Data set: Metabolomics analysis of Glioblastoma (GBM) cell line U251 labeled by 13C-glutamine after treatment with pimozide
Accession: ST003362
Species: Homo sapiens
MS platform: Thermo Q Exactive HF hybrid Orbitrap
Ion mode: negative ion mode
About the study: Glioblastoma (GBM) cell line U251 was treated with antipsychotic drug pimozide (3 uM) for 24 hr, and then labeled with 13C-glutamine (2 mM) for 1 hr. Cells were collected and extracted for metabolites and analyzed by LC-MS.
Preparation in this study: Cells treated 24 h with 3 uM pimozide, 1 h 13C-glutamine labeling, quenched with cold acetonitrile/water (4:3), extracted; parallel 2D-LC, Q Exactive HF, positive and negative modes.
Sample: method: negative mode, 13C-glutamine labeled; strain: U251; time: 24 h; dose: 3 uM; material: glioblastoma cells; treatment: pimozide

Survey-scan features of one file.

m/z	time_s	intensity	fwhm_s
768.167	80	1.8e5	1
504.942	81	1.5e6	4
149.046	81	1.0e6	4
509.417	81	5.6e5	1
233.025	81	5.1e5	2
240.977	81	3.1e5	1
516.968	81	3.0e5	3
264.952	81	2.7e5	4
388.945	81	2.6e5	2
221.030	81	2.0e5	2
512.006	81	1.9e5	2
580.032	81	1.7e5	2
532.948	81	1.2e6	4
129.019	81	5.7e5	2
253.050	81	3.7e5	2
279.450	81	3.0e5	3
158.925	81	2.9e5	1
408.010	81	2.2e5	1
247.093	81	2.2e5	1
480.140	81	1.9e5	1
145.014	81	4.7e5	2
660.027	81	2.7e5	1
339.275	81	2.0e5	1
511.005	81	1.0e6	3
770.092	81	1.0e6	1
426.020	81	4.7e5	3
177.033	81	2.3e5	2
649.029	81	1.9e5	1
263.097	81	1.0e6	1
532.445	81	7.3e5	9
198.017	81	7.3e5	3
603.965	81	7.2e5	3
520.930	81	4.7e5	4
335.050	81	4.7e5	2
130.999	81	3.0e5	2
200.014	81	2.5e5	1
579.025	81	7.5e5	4
781.466	81	4.8e5	3
337.047	81	3.5e5	1
544.941	81	3.0e5	4
